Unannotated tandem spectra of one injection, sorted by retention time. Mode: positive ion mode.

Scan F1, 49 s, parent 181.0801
181.084	999
159.970	297
123.040	199
167.039	123
125.061	109
139.958	32
159.940	32

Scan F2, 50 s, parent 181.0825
181.084	999
123.045	211
159.931	177
91.054	172
159.968	166
90.944	160
157.976	160
139.100	104
97.981	79
140.955	37

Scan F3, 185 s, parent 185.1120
185.114	999
163.113	252
181.130	86
167.100	78
143.936	73
178.971	70
179.987	66
109.067	26

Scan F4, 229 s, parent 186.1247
163.114	999
181.127	221
164.115	132
145.101	122
99.061	61
98.976	57
167.144	54
162.009	50
124.067	49
142.989	41

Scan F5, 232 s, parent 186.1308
163.115	999
181.124	298
164.112	273
145.107	215
127.094	193
163.084	115
143.978	112
101.046	110
135.071	107
172.077	105

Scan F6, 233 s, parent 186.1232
163.114	999
181.124	353
164.115	212
145.103	189
93.034	172
146.110	134
121.068	98
181.052	96
101.059	91
99.063	90

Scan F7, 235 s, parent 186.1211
163.113	999
181.123	203
145.095	135
127.089	86
167.109	84
135.971	60
177.014	56
171.102	50
93.037	49
123.076	48

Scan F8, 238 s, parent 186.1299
163.114	999
186.131	895
164.120	267
145.108	186
181.130	147
127.091	120
169.087	82
139.080	73
163.028	70
93.033	69

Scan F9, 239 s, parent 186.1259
163.114	999
145.106	272
127.089	187
181.122	152
164.113	120
182.125	97
99.062	65
103.051	63
89.035	54
146.103	54

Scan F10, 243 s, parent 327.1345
123.044	999
137.055	929
286.286	587
197.084	526
253.096	526
111.083	473
262.089	473
291.191	464
301.087	447
325.266	421

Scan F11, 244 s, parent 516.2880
462.267	999
337.254	467
480.272	434
498.288	424
463.269	362
481.273	324
227.136	215
464.265	161
319.234	144
338.253	139

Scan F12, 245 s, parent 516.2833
462.263	999
480.276	709
227.144	452
498.293	428
463.272	419
481.279	309
227.190	272
338.264	247
239.129	244
499.293	235

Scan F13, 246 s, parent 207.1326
123.041	999
172.025	742
151.071	696
200.984	515

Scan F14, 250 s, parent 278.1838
233.131	999
191.086	372
205.100	325
218.108	254
234.138	244
117.070	230
105.069	222
179.082	116
155.086	107
192.079	107

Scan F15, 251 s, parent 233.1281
233.128	999
217.148	595
125.094	233
117.083	210
161.138	210
179.085	181
191.065	177
153.066	174
204.093	158
218.109	158

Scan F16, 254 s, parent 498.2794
480.278	999
309.255	965
498.280	788
355.266	594
482.277	386
356.264	284
337.255	267
481.283	234
327.253	220
319.245	211

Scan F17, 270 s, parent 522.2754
397.275	999
504.275	608
486.259	457
148.006	342
487.270	342
505.294	297
361.253	241
309.134	217
203.092	213
263.128	199

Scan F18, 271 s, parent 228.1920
228.192	999
175.149	579
193.154	491
111.047	380
109.103	257
211.094	180
123.066	177
163.119	153
121.098	123
109.056	120

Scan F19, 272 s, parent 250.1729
209.042	999
231.163	481
207.027	472
209.112	400
191.089	363
205.030	336
203.005	309
167.998	254
245.097	245

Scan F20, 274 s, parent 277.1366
277.139	999
233.131	148
121.102	103
185.037	102
191.071	96
216.962	86
217.146	86
201.135	64
173.104	59
275.113	59

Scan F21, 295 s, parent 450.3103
414.298	999
415.306	367
432.310	295
339.271	113
321.256	111
433.314	60
229.154	58
322.261	54
252.162	52
340.276	48

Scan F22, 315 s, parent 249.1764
101.064	999
229.068	969
123.117	787
206.967	742
226.954	712
231.159	605
221.973	560
113.059	545
212.171	273

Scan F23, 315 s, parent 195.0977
195.099	999
167.069	938
113.906	130
151.068	112
179.092	84
106.922	46
173.852	43

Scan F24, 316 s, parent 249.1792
249.183	999
207.065	46
209.047	46
193.071	43
247.116	26

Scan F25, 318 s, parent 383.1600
383.163	999
137.059	880
196.073	311
381.191	292
123.046	259
179.067	233
107.971	229
381.263	226
164.077	222
235.102	196

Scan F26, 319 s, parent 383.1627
137.057	999
123.040	930
151.072	734
196.072	734
381.163	734
337.168	705
309.121	675
210.078	617
122.037	578
359.218	558

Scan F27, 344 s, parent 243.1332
243.135	999
143.074	176
226.153	147

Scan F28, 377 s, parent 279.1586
149.021	999
205.082	405
279.160	199
105.069	130
153.089	109
193.088	107
233.142	107
233.065	95
261.116	95
147.112	90

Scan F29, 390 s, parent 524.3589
184.074	999
104.108	412
506.364	218
105.112	73
341.309	68
261.085	66
308.906	66
221.116	60
186.077	49
86.090	48

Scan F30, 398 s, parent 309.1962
307.181	999
250.157	587
221.146	549
111.110	500
273.220	362
307.109	175

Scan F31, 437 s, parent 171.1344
171.137	999
111.080	105
83.086	92

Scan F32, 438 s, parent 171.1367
171.139	999
153.091	157
129.336	52

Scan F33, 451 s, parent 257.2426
117.089	999
85.100	666
173.149	600
153.127	394
201.192	352
255.225	333
145.121	305
197.091	267
171.128	263
83.083	230

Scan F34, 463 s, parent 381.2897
381.292	999
223.092	102
107.970	82
379.165	77
379.250	74
301.292	69
261.145	47
338.216	47
379.450	34
213.090	30

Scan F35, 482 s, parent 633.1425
633.147	999
373.092	96
299.064	88
372.099	78
372.063	58
355.045	50
447.105	50
141.125	49
253.174	46
369.225	45

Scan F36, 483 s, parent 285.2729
261.888	999
191.165	880
139.073	797
84.052	737
107.083	666
194.133	630
200.862	595
117.092	583
174.105	535
201.186	523

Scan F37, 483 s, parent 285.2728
285.276	999
103.076	70
111.083	51
224.206	50
265.248	49
266.257	46
121.099	45
185.192	44
149.137	38
165.081	37

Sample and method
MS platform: maXis
Sample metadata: run type: blank
Project: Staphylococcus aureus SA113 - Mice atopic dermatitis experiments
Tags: atopic dermatitis, Staphylococcus aureus
MassIVE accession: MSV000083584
